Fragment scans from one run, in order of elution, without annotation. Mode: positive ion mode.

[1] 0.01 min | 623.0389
Ion m/z = 331.955; 351.958; 393.969; 413.977; 415.971; 455.988; 457.985; 475.993; 477.989; 540.005; 541.012; 558.016; 623.032
relative abundance = 5; 5; 15; 9; 9; 12; 5; 15; 28; 84; 11; 27; 100

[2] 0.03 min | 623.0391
Ion m/z = 289.942; 331.956; 351.960; 393.971; 413.977; 415.972; 455.988; 457.985; 475.993; 477.988; 540.007; 541.008; 558.015; 623.032
relative abundance = 4; 4; 4; 13; 9; 10; 12; 4; 13; 27; 78; 9; 23; 100

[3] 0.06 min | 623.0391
Ion m/z = 331.955; 351.962; 393.971; 395.966; 413.975; 415.972; 455.987; 457.980; 475.994; 477.989; 540.006; 541.008; 558.017; 623.031
relative abundance = 5; 4; 14; 4; 8; 10; 13; 5; 17; 34; 78; 10; 23; 100

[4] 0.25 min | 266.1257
Ion m/z = 70.065; 86.061; 87.045; 97.028; 98.060; 116.071; 124.076; 128.070; 140.070; 182.080; 194.082; 212.091; 230.102; 248.111
relative abundance = 22; 20; 69; 36; 100; 20; 14; 52; 14; 23; 18; 17; 32; 47

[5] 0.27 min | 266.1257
Ion m/z = 69.034; 70.066; 86.061; 87.044; 97.028; 98.060; 98.975; 110.060; 112.074; 116.070; 128.070; 182.081; 230.102; 248.113
relative abundance = 22; 30; 26; 62; 37; 100; 10; 11; 11; 16; 42; 12; 10; 12

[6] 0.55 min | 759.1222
Ion m/z = 121.064; 122.067; 138.091; 139.094; 622.028; 623.032; 624.038; 739.969
relative abundance = 35; 4; 22; 3; 100; 16; 2; 1

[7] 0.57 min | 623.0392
Ion m/z = 331.952; 351.960; 393.970; 413.979; 415.972; 455.987; 457.980; 475.995; 477.989; 540.006; 541.010; 558.017; 623.032
relative abundance = 5; 5; 13; 8; 10; 10; 4; 16; 27; 75; 9; 20; 100

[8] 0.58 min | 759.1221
Ion m/z = 121.064; 122.068; 138.091; 139.094; 622.029; 623.034; 624.038
relative abundance = 42; 5; 28; 3; 100; 18; 3

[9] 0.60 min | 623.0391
Ion m/z = 331.953; 351.957; 393.972; 413.977; 415.973; 455.987; 475.993; 477.989; 540.006; 541.010; 558.017; 623.032
relative abundance = 7; 5; 15; 10; 10; 13; 16; 29; 79; 9; 26; 100

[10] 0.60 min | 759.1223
Ion m/z = 121.064; 122.068; 138.091; 139.096; 622.028; 623.032; 624.033; 739.961
relative abundance = 31; 3; 23; 3; 100; 16; 2; 1

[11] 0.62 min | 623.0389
Ion m/z = 331.953; 351.960; 353.955; 393.970; 413.978; 415.972; 455.987; 457.983; 475.994; 477.990; 540.006; 541.006; 558.018; 623.032
relative abundance = 7; 7; 4; 14; 8; 13; 13; 5; 15; 27; 77; 9; 23; 100

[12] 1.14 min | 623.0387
Ion m/z = 331.953; 351.959; 393.972; 413.976; 415.972; 455.986; 457.985; 475.994; 477.990; 540.007; 541.012; 558.016; 559.019; 623.032
relative abundance = 6; 6; 15; 11; 9; 14; 5; 15; 28; 80; 9; 28; 4; 100

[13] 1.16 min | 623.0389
Ion m/z = 289.943; 331.954; 393.972; 413.975; 415.970; 455.988; 475.993; 477.991; 478.983; 540.005; 541.008; 558.019; 559.018; 623.033
relative abundance = 5; 8; 15; 8; 11; 12; 15; 38; 5; 91; 11; 31; 5; 100

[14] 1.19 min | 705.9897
Ion m/z = 508.390; 602.026; 622.033; 644.009; 645.024; 685.976; 691.280; 705.982
relative abundance = 6; 11; 6; 100; 12; 9; 6; 47

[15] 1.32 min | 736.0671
Ion m/z = 115.036; 622.034; 644.008; 645.009; 646.013
relative abundance = 19; 4; 100; 15; 6

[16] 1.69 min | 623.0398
Ion m/z = 289.942; 331.953; 351.960; 393.970; 413.978; 415.973; 455.988; 457.983; 475.992; 477.988; 540.006; 541.010; 558.019; 623.032
relative abundance = 5; 6; 4; 17; 8; 12; 12; 5; 15; 30; 79; 8; 22; 100

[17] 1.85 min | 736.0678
Ion m/z = 115.037; 116.043; 622.017; 644.010; 645.019
relative abundance = 20; 5; 6; 100; 14

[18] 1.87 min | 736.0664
Ion m/z = 115.035; 535.827; 622.041; 644.010; 645.013; 646.014
relative abundance = 15; 4; 4; 100; 19; 5

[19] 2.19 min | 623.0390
Ion m/z = 331.956; 351.959; 393.969; 413.978; 415.970; 455.988; 457.984; 475.993; 477.989; 478.993; 540.006; 541.008; 558.014; 623.032
relative abundance = 8; 8; 16; 12; 10; 16; 6; 17; 28; 5; 95; 10; 28; 100

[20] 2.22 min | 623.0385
Ion m/z = 289.945; 331.953; 351.961; 393.970; 413.977; 415.970; 455.988; 475.993; 477.990; 478.991; 540.006; 541.010; 558.017; 623.031
relative abundance = 5; 6; 5; 16; 9; 11; 17; 17; 29; 6; 88; 10; 27; 100

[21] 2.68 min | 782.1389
Ion m/z = 144.080; 145.081; 157.082; 161.106; 162.109; 622.032; 649.875; 706.982
relative abundance = 100; 7; 6; 18; 3; 22; 3; 3

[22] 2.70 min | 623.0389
Ion m/z = 331.954; 351.958; 393.971; 413.976; 415.974; 455.985; 457.982; 475.992; 477.988; 478.986; 540.007; 541.010; 558.017; 623.030
relative abundance = 8; 7; 13; 11; 10; 16; 6; 13; 32; 6; 99; 12; 31; 100

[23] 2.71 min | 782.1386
Ion m/z = 143.074; 144.080; 145.083; 161.106; 162.108; 622.033; 623.037
relative abundance = 3; 100; 17; 36; 5; 27; 5

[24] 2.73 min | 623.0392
Ion m/z = 331.954; 351.961; 353.956; 393.971; 413.976; 415.971; 455.989; 457.985; 475.991; 477.989; 540.007; 541.007; 558.017; 623.032
relative abundance = 10; 4; 5; 15; 8; 10; 16; 6; 18; 28; 90; 12; 23; 100

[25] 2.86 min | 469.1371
Ion m/z = 185.039; 275.072; 321.336; 329.079; 433.115; 451.132; 467.197; 469.131
relative abundance = 5; 13; 4; 5; 4; 7; 5; 100

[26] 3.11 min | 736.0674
Ion m/z = 115.037; 347.158; 377.013; 644.013; 645.010; 648.995
relative abundance = 14; 11; 6; 100; 16; 5

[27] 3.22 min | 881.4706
Ion m/z = 558.244; 655.295; 656.297; 657.291; 881.466
relative abundance = 10; 100; 37; 5; 24

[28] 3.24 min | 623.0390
Ion m/z = 289.940; 331.953; 351.958; 393.969; 413.977; 415.972; 455.987; 457.988; 475.991; 477.990; 540.006; 541.008; 558.015; 623.031
relative abundance = 4; 7; 5; 15; 6; 12; 13; 4; 11; 24; 74; 9; 24; 100

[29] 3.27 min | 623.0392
Ion m/z = 289.942; 331.951; 351.961; 393.970; 413.974; 415.972; 455.988; 457.981; 475.991; 477.988; 540.006; 541.007; 558.017; 623.032
relative abundance = 6; 9; 6; 22; 11; 9; 19; 5; 20; 30; 87; 10; 31; 100

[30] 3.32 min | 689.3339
Ion m/z = 197.096; 217.093; 234.120; 262.117; 331.163; 343.153; 410.216; 428.216; 429.220; 622.032
relative abundance = 5; 8; 7; 11; 7; 6; 5; 100; 20; 16

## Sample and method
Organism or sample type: Homo sapiens
Instrument: maXis
Preparation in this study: Stool extracted overnight at 4 C in 70% methanol with sulfamethoxazole standard, diluted 1:4; Kinetex C18 UPLC, Bruker maxis qTOF, positive mode, data-dependent MS2.
This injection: material: feces; clinical group: Crohn's disease
Study: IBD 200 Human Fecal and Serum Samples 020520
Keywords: human, fecal, IBD
MassIVE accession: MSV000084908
